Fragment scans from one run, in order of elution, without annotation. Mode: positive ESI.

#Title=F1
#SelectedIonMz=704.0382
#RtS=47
84.9593; 9 / 86.9104; 6 / 87.0934; 6 / 169.9615; 6 / 229.9588; 5 /
244.8872; 7 / 311.9517; 10 / 350.0428; 12 / 373.9615; 7 / 394.9527; 7 /
430.8083; 7 / 513.8083; 10 / 516.1447; 5 / 533.1121; 9 / 541.6429; 9 /
559.9741; 10 / 608.8663; 8 / 622.0356; 5 / 632.2985; 10 / 634.8728; 6 /
644.0160; 100 / 645.0076; 21 / 645.4451; 7 / 646.0071; 6 / 663.6498; 7 /
685.9951; 6 / 701.8807; 8
END

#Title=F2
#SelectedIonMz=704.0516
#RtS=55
193.0948; 7 / 203.0247; 5 / 348.9635; 7 / 386.8854; 8 / 405.9101; 8 /
407.9497; 5 / 420.7798; 7 / 432.7732; 7 / 442.1819; 6 / 460.9812; 6 /
508.7896; 7 / 515.8463; 6 / 542.7568; 6 / 548.8168; 9 / 582.0088; 8 /
602.0319; 7 / 603.0323; 7 / 608.9204; 7 / 610.9247; 10 / 628.0437; 9 /
644.0121; 100 / 644.7725; 9 / 644.9874; 5 / 646.0270; 17 / 685.9521; 5 /
689.0668; 5 / 701.9504; 8
END

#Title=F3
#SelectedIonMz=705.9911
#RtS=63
86.9067; 9 / 86.9642; 5 / 253.1384; 11 / 269.9129; 10 / 336.0510; 11 /
410.9183; 6 / 470.9781; 8 / 481.1406; 6 / 500.8668; 5 / 512.7250; 6 /
518.1515; 10 / 519.9894; 7 / 520.9740; 10 / 542.7787; 8 / 545.9293; 6 /
562.1747; 13 / 602.0267; 9 / 617.9653; 11 / 622.0390; 8 / 643.1661; 6 /
644.0122; 100 / 645.0149; 12 / 662.7496; 6 / 677.6242; 5 / 685.9136; 6 /
705.9820; 38
END

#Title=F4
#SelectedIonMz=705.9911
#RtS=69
125.0317; 9 / 210.8879; 7 / 302.0172; 8 / 364.0452; 6 / 364.9771; 11 /
393.7966; 8 / 431.6986; 7 / 435.9647; 5 / 493.7045; 25 / 498.0107; 8 /
567.1545; 5 / 567.9225; 9 / 569.9923; 6 / 573.2546; 6 / 579.9164; 8 /
582.0092; 11 / 583.0060; 7 / 602.0211; 17 / 622.0379; 5 / 644.0114; 100 /
645.0096; 10 / 646.0274; 8 / 679.0033; 5
END

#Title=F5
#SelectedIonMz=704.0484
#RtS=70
107.9658; 13 / 140.9951; 10 / 252.9039; 8 / 288.8988; 6 / 308.8892; 8 /
354.9167; 8 / 360.9734; 7 / 392.9784; 7 / 418.5123; 8 / 448.7210; 8 /
455.9900; 6 / 472.8566; 8 / 488.8177; 8 / 549.7977; 9 / 581.9999; 10 /
602.4445; 6 / 603.0291; 11 / 644.0115; 100 / 644.9997; 27 / 646.0213; 9 /
649.2712; 6 / 651.0299; 13 / 661.6803; 8 / 685.9672; 6 / 701.0641; 12
END

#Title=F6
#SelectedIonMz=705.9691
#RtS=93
82.9440; 11 / 88.1123; 9 / 89.0630; 8 / 125.0316; 5 / 415.1979; 6 /
419.3209; 9 / 452.8914; 6 / 453.9986; 5 / 471.0055; 8 / 479.0000; 6 /
530.7460; 6 / 535.1418; 7 / 594.7034; 10 / 602.0334; 15 / 603.0273; 12 /
620.5952; 6 / 632.0710; 7 / 634.0958; 5 / 634.2106; 6 / 636.2805; 10 /
643.8091; 9 / 643.9514; 10 / 644.0096; 100 / 645.0168; 26 / 657.2614; 6 /
657.9824; 6 / 686.2584; 9 / 705.9794; 45
END

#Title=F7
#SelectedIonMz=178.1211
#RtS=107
104.0048; 4 / 119.0478; 12 / 123.0181; 3 / 130.9692; 6 / 134.9470; 6 /
140.9999; 4 / 149.0230; 13 / 158.9698; 10 / 169.9365; 5 / 172.9501; 5 /
178.1232; 100
END

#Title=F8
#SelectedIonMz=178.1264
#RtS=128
91.0552; 10 / 110.0222; 4 / 119.0512; 20 / 131.0039; 3 / 135.9486; 2 /
136.9279; 2 / 149.0041; 3 / 153.9559; 3 / 154.9411; 3 / 158.9647; 2 /
178.1231; 100
END

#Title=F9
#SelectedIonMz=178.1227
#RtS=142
77.0374; 3 / 91.0561; 11 / 119.0509; 26 / 128.9486; 5 / 140.9944; 5 /
149.0120; 5 / 154.9444; 7 / 162.0624; 3 / 178.1239; 100
END

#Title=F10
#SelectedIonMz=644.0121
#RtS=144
203.0630; 7 / 223.0994; 9 / 262.8910; 5 / 266.0428; 13 / 330.0236; 9 /
335.0727; 6 / 341.2330; 7 / 351.0565; 7 / 368.9379; 9 / 385.8336; 6 /
432.0960; 6 / 433.4555; 14 / 463.1997; 7 / 481.8602; 6 / 492.7856; 6 /
540.1066; 5 / 545.9028; 7 / 555.7465; 6 / 580.9612; 6 / 588.4088; 8 /
597.0233; 5 / 598.8765; 7 / 598.9719; 9 / 602.0146; 17 / 610.0504; 6 /
637.9630; 6 / 641.0156; 14 / 644.0088; 100
END

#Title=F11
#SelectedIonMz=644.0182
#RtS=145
128.9565; 8 / 211.9443; 8 / 226.9543; 9 / 254.0677; 6 / 310.1361; 5 /
330.8328; 7 / 354.9995; 8 / 376.9462; 5 / 409.0566; 5 / 488.5323; 6 /
553.0209; 8 / 560.0894; 8 / 585.0307; 6 / 590.9535; 10 / 597.9540; 5 /
600.0891; 8 / 601.2871; 5 / 616.2405; 4 / 621.9942; 5 / 641.0001; 16 /
641.0322; 10 / 641.9754; 5 / 644.0091; 100
END

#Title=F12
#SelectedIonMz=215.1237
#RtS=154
131.9301; 6 / 145.0649; 5 / 161.0090; 8 / 174.1884; 6 / 186.9865; 7 /
200.1225; 11 / 215.1251; 100
END

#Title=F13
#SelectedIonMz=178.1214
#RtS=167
119.0466; 30 / 139.9885; 4 / 141.1246; 9 / 155.0661; 6 / 166.9853; 6 /
175.0309; 5 / 178.1207; 100
END

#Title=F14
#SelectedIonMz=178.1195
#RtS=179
91.0531; 9 / 97.9914; 14 / 107.0496; 7 / 115.9536; 8 / 117.0349; 8 /
119.0489; 19 / 128.0270; 6 / 128.9479; 6 / 131.0845; 11 / 135.0339; 15 /
154.9410; 9 / 178.1217; 100
END

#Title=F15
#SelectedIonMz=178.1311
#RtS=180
114.9749; 100 / 115.9811; 62 / 131.0806; 54 / 132.0911; 44 / 134.0079; 59 /
136.9361; 59 / 141.9498; 56 / 153.0486; 87 / 154.0012; 85 / 157.0276; 59 /
166.0634; 80 / 172.9561; 54 / 174.9780; 49
END

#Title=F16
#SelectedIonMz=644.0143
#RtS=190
273.0905; 11 / 275.0332; 14 / 284.0435; 10 / 287.9472; 6 / 340.9708; 6 /
370.8999; 10 / 433.0417; 15 / 446.9941; 9 / 481.3189; 8 / 483.7958; 6 /
485.0875; 9 / 525.0975; 8 / 536.8445; 12 / 542.0061; 8 / 543.0324; 6 /
549.6772; 8 / 554.5110; 6 / 563.6650; 10 / 567.4606; 7 / 583.0804; 9 /
600.9657; 6 / 629.1470; 6 / 640.9948; 7 / 641.0287; 9 / 641.3076; 13 /
641.5081; 8 / 642.2968; 22 / 644.0161; 100
END

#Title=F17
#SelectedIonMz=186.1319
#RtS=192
75.0214; 6 / 76.0279; 10 / 89.0417; 10 / 102.0377; 6 / 102.9703; 13 /
117.9473; 11 / 121.0995; 9 / 123.9476; 5 / 125.9619; 9 / 127.0942; 33 /
127.9649; 9 / 142.9683; 6 / 143.9962; 6 / 145.1025; 17 / 160.9242; 5 /
163.0075; 9 / 163.1143; 100 / 163.9427; 7 / 164.9706; 6 / 171.0298; 10 /
172.1273; 13 / 173.0460; 10 / 181.0064; 8 / 181.1313; 23 / 186.1341; 21
END

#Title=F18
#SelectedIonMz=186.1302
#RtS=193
75.0255; 11 / 77.0072; 5 / 89.9384; 8 / 117.9543; 5 / 125.0382; 8 /
125.9586; 8 / 127.0961; 7 / 128.9621; 12 / 145.1018; 22 / 150.0818; 6 /
150.9615; 9 / 159.0099; 6 / 161.9465; 8 / 163.1167; 100 / 163.9406; 11 /
167.1428; 5 / 169.1240; 6 / 181.1212; 19 / 181.9501; 7 / 186.1320; 7
END

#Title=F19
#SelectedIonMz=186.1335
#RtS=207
107.9349; 5 / 117.9797; 7 / 125.9589; 7 / 127.0881; 13 / 136.9522; 10 /
140.9975; 8 / 143.9610; 10 / 145.1053; 36 / 160.9984; 7 / 163.1159; 100 /
163.9428; 8 / 181.1296; 10 / 181.9502; 5 / 186.1339; 7
END

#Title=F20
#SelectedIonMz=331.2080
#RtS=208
80.9513; 2 / 111.0432; 2 / 117.9980; 2 / 129.0019; 2 / 146.9772; 1 /
177.0867; 2 / 184.9162; 2 / 228.0138; 2 / 245.1070; 2 / 254.8667; 2 /
264.9742; 2 / 268.2722; 2 / 269.1077; 2 / 271.1653; 2 / 289.2066; 1 /
302.0292; 2 / 306.2051; 2 / 307.2162; 5 / 312.2083; 2 / 320.9061; 2 /
320.9419; 2 / 329.1453; 3 / 329.1932; 13 / 329.2795; 1 / 331.2078; 100
END

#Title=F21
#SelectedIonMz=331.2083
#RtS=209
88.0379; 3 / 99.0462; 2 / 139.0730; 1 / 151.0992; 2 / 171.0121; 1 /
171.0938; 2 / 181.1562; 2 / 182.0444; 1 / 196.1234; 1 / 208.9569; 2 /
212.1314; 2 / 226.9032; 2 / 234.9748; 2 / 249.1360; 1 / 250.0186; 1 /
252.9014; 2 / 261.0638; 1 / 272.9449; 1 / 309.9541; 1 / 327.1967; 1 /
329.1963; 10 / 331.2072; 100
END

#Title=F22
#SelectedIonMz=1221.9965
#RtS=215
140.0669; 8 / 207.0830; 8 / 340.8943; 7 / 398.9588; 8 / 482.9698; 6 /
738.0768; 6 / 789.2573; 5 / 796.9916; 5 / 842.3008; 11 / 850.9775; 11 /
930.8363; 10 / 957.0050; 8 / 1018.5735; 7 / 1038.3616; 9 / 1050.3225; 7 /
1068.8530; 10 / 1087.4962; 8 / 1118.5520; 5 / 1130.3314; 6 / 1139.9857; 7 /
1145.9570; 8 / 1148.2434; 7 / 1150.7321; 8 / 1163.8268; 7 / 1221.9906; 100
END

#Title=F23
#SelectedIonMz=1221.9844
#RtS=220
80.9484; 6 / 216.9199; 9 / 287.0565; 7 / 467.2662; 7 / 510.8177; 6 /
644.0230; 7 / 649.8290; 7 / 692.3184; 8 / 808.4047; 9 / 857.1042; 7 /
877.9838; 16 / 884.2797; 8 / 911.8577; 6 / 922.7225; 8 / 969.3254; 10 /
978.8651; 7 / 989.2553; 8 / 1032.8734; 6 / 1039.9457; 12 / 1041.9543; 6 /
1051.9906; 6 / 1090.0897; 6 / 1092.2649; 6 / 1106.9539; 7 / 1109.4258; 10 /
1145.9689; 7 / 1219.8704; 7 / 1221.9883; 100
END

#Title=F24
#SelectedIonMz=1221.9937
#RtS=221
274.1686; 10 / 275.1661; 5 / 290.1465; 6 / 336.8401; 4 / 375.2237; 7 /
409.9433; 7 / 527.0494; 5 / 622.0302; 4 / 640.8047; 6 / 690.3350; 10 /
713.9472; 4 / 755.6472; 6 / 771.6208; 5 / 777.6628; 4 / 802.8137; 6 /
875.1143; 6 / 877.9724; 6 / 878.9727; 7 / 939.6976; 5 / 943.9272; 5 /
983.9540; 4 / 1008.8112; 6 / 1018.8016; 5 / 1036.0065; 4 / 1092.7522; 4 /
1137.8044; 4 / 1149.2432; 5 / 1221.9886; 100
END

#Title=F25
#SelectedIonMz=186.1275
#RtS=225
75.0272; 6 / 99.0646; 5 / 127.0919; 23 / 128.0978; 4 / 129.9494; 5 /
144.0003; 8 / 145.1018; 43 / 161.0997; 3 / 162.0114; 8 / 163.1139; 100 /
164.0737; 5 / 164.1160; 3 / 166.9842; 4 / 172.1234; 6 / 181.1260; 26
END

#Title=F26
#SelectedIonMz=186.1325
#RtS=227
75.0271; 19 / 77.0015; 5 / 80.0217; 4 / 93.0390; 3 / 98.9852; 3 /
99.0632; 8 / 102.9696; 5 / 125.0011; 5 / 127.0953; 17 / 139.9422; 4 /
144.9904; 4 / 145.1053; 42 / 156.9830; 4 / 161.0993; 6 / 161.9675; 5 /
163.1150; 100 / 164.0601; 5 / 164.1166; 3 / 164.9408; 4 / 174.9856; 3 /
177.0090; 5 / 181.1254; 23 / 186.1326; 30
END

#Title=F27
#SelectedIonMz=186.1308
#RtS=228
75.0268; 5 / 77.0067; 3 / 79.0219; 6 / 83.0861; 9 / 89.0419; 3 /
99.0630; 3 / 103.0589; 4 / 109.0360; 4 / 115.0548; 3 / 127.0918; 29 /
129.0666; 6 / 133.1035; 4 / 145.1047; 41 / 152.9562; 3 / 161.9710; 3 /
161.9950; 4 / 163.1148; 100 / 163.9363; 5 / 164.1048; 3 / 172.0732; 4 /
181.1289; 25 / 182.1074; 3 / 186.1317; 21
END

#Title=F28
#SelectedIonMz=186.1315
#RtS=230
75.0254; 10 / 85.0653; 6 / 93.0373; 6 / 95.0155; 5 / 99.0426; 6 /
99.0628; 7 / 103.0563; 6 / 115.9993; 6 / 117.9782; 5 / 127.0911; 16 /
139.0572; 7 / 143.9980; 6 / 145.1047; 31 / 159.0071; 5 / 163.1147; 100 /
164.1166; 4 / 186.1293; 9
END

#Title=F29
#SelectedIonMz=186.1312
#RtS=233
75.0262; 5 / 83.0856; 5 / 97.9964; 4 / 99.0610; 7 / 103.0542; 3 /
127.0948; 20 / 145.1047; 30 / 159.0326; 3 / 163.1149; 100 / 164.1246; 5 /
169.9762; 3 / 181.1290; 12 / 186.1315; 27
END

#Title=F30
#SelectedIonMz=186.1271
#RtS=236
75.0273; 6 / 99.0640; 8 / 107.0541; 6 / 121.0705; 4 / 127.0919; 10 /
143.0355; 3 / 145.1024; 26 / 163.1148; 100 / 163.9444; 3 / 164.1206; 10 /
164.9832; 4 / 165.1164; 8 / 166.1170; 5 / 166.8953; 3 / 181.1243; 24 /
183.1329; 5
END

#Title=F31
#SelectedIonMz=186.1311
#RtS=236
75.0286; 8 / 77.0017; 3 / 97.9950; 4 / 126.0737; 3 / 127.0945; 14 /
145.1043; 37 / 146.1088; 5 / 163.1149; 100 / 164.1164; 4 / 165.1207; 4 /
181.1273; 14 / 186.1326; 12
END

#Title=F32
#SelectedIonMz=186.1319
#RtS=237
75.0258; 5 / 84.9611; 6 / 125.0939; 5 / 127.0927; 17 / 145.1042; 28 /
163.1151; 100 / 163.9402; 5 / 164.1198; 17 / 174.0327; 3 / 177.0146; 3 /
178.0128; 4 / 181.1226; 25 / 186.1320; 11
END

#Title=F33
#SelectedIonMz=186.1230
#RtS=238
75.0285; 10 / 79.0234; 13 / 84.9582; 5 / 89.0429; 4 / 93.0377; 5 /
98.0179; 3 / 115.0186; 4 / 117.0758; 3 / 121.0623; 6 / 123.0305; 3 /
127.0558; 5 / 127.0946; 28 / 144.9814; 3 / 145.1045; 69 / 146.1014; 4 /
163.1156; 100 / 163.9408; 4 / 164.1150; 6 / 165.2068; 3 / 180.0139; 5 /
181.0734; 3 / 181.1243; 19
END

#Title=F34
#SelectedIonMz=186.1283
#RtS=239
79.0212; 4 / 93.0378; 5 / 97.9745; 4 / 99.0602; 3 / 101.0593; 3 /
117.0769; 4 / 118.0665; 4 / 127.0905; 8 / 134.0112; 5 / 139.9948; 6 /
143.0879; 3 / 145.1034; 42 / 147.1121; 4 / 160.9673; 3 / 161.9748; 4 /
163.1154; 100 / 164.1219; 7 / 165.1182; 4 / 167.1064; 5 / 168.1167; 4 /
181.0411; 5 / 181.0645; 3 / 181.1255; 23 / 181.9481; 4 / 186.1306; 26
END

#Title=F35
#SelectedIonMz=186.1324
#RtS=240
89.0431; 5 / 93.0407; 4 / 99.0626; 5 / 121.0673; 3 / 127.0941; 25 /
128.0970; 4 / 131.0307; 3 / 145.1037; 33 / 146.1094; 3 / 155.9742; 4 /
163.1152; 100 / 164.1147; 21 / 181.1263; 25 / 186.1332; 21
END

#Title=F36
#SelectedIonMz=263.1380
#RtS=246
114.9551; 9 / 122.0723; 6 / 138.9962; 10 / 139.0302; 10 / 158.0506; 7 /
163.0691; 8 / 167.0569; 10 / 167.1076; 6 / 173.0797; 8 / 175.0075; 8 /
180.9817; 8 / 182.0909; 11 / 183.0013; 8 / 183.0301; 7 / 189.1402; 10 /
191.0991; 9 / 192.0627; 8 / 199.9935; 8 / 200.0448; 11 / 200.0982; 100 /
222.0130; 7 / 241.1092; 6 / 243.0997; 8 / 244.1157; 8 / 247.2389; 7 /
249.0152; 8 / 263.1393; 15
END

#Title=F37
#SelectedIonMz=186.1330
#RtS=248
75.0257; 10 / 79.0211; 4 / 95.0175; 3 / 99.0623; 4 / 105.9380; 3 /
127.0936; 16 / 145.1053; 26 / 154.0491; 3 / 163.1155; 100 / 164.1165; 7 /
181.1253; 14
END

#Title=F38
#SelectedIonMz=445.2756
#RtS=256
117.0906; 6 / 163.0094; 7 / 169.0158; 6 / 179.0125; 5 / 189.1026; 5 /
220.0215; 6 / 251.1997; 11 / 294.2266; 4 / 322.9052; 5 / 324.8938; 6 /
326.9502; 5 / 345.1958; 4 / 346.1097; 4 / 359.1123; 6 / 385.1060; 6 /
388.9928; 6 / 416.6834; 8 / 445.2754; 100
END

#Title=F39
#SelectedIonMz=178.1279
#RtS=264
91.0572; 19 / 97.9952; 43 / 119.0505; 100 / 120.0536; 16 / 125.9650; 22 /
126.9732; 19 / 134.9259; 18
END

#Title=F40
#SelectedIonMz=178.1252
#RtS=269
116.9945; 7 / 119.0468; 12 / 130.9921; 8 / 156.9631; 10 / 159.0108; 7 /
163.0641; 9 / 178.1237; 100
END

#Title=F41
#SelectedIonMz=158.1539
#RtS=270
89.0133; 4 / 102.0924; 14 / 111.0665; 5 / 116.0002; 4 / 117.9350; 3 /
131.0755; 4 / 135.9311; 3 / 135.9621; 2 / 141.9775; 2 / 158.1555; 100
END

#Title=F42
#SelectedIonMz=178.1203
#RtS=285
91.0533; 4 / 119.0466; 21 / 131.9984; 5 / 178.1224; 100
END

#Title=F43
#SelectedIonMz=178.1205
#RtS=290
96.9386; 6 / 109.1070; 7 / 119.0487; 39 / 133.0985; 5 / 149.0105; 8 /
159.0059; 7 / 178.1221; 100
END

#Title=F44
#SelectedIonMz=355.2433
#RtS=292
77.0055; 10 / 81.0347; 6 / 93.0704; 8 / 109.0992; 11 / 129.1017; 9 /
140.0352; 8 / 141.0724; 14 / 148.0477; 13 / 181.0058; 7 / 227.1295; 9 /
247.2414; 9 / 271.0286; 7 / 272.9194; 5 / 281.2190; 12 / 308.2019; 9 /
312.8676; 7 / 316.0325; 6 / 321.2331; 12 / 327.9499; 6 / 331.2995; 6 /
333.0309; 6 / 337.2249; 11 / 338.2157; 6 / 348.2389; 7 / 353.1719; 12 /
353.3045; 8 / 355.2416; 100
END

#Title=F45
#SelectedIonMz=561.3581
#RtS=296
115.0752; 4 / 117.0928; 7 / 124.0174; 5 / 133.0857; 5 / 140.1024; 6 /
176.1381; 9 / 217.1091; 5 / 313.0871; 5 / 350.9041; 8 / 409.1646; 5 /
433.1889; 8 / 485.0376; 5 / 491.7312; 4 / 498.0488; 8 / 498.9881; 4 /
499.4604; 6 / 503.1818; 6 / 508.0356; 4 / 511.1226; 6 / 527.1078; 4 /
540.9524; 6 / 553.4164; 5 / 559.0328; 4 / 559.1223; 5 / 559.3080; 4 /
559.3626; 7 / 561.3596; 100
END

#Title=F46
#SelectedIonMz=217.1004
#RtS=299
140.9983; 5 / 157.0300; 9 / 158.0791; 8 / 162.0650; 10 / 169.0165; 8 /
170.0970; 7 / 174.0569; 9 / 204.0868; 9 / 217.1041; 100
END

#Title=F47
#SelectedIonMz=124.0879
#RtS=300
82.0637; 6 / 124.0865; 100
END

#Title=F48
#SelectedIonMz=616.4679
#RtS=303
162.0303; 25 / 191.9093; 26 / 203.9997; 27 / 204.9689; 28 / 207.9538; 26 /
210.9192; 45 / 212.9162; 58 / 221.9371; 42 / 229.9268; 25 / 246.9232; 42 /
247.9339; 74 / 267.9413; 33 / 269.9326; 96 / 270.9180; 32 / 287.9483; 100 /
289.9424; 64 / 290.9255; 26 / 309.9591; 45 / 310.0309; 25 / 331.9461; 36 /
332.9403; 49 / 349.9721; 37 / 371.9538; 31 / 455.9874; 33 / 475.9935; 37 /
540.0061; 57 / 558.0179; 36 / 599.4450; 32
END

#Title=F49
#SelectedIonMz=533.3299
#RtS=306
231.0869; 8 / 269.9274; 7 / 281.9580; 5 / 291.2385; 7 / 297.9601; 8 /
429.2823; 5 / 431.9922; 10 / 445.2710; 5 / 485.1525; 5 / 487.0089; 7 /
511.0985; 7 / 533.3305; 100
END

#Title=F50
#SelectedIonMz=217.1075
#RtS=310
129.1299; 11 / 136.9350; 6 / 143.0197; 9 / 148.0712; 10 / 152.8937; 8 /
163.1463; 6 / 177.0105; 9 / 181.0498; 6 / 183.1129; 11 / 217.1047; 100
END

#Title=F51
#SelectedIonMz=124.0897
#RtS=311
101.9467; 3 / 113.9659; 7 / 115.9445; 5 / 119.0294; 5 / 124.0885; 100
END

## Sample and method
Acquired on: maXis
Study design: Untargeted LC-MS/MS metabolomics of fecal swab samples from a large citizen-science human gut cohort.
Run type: blank
Study: AmericanGut3K dataset
MassIVE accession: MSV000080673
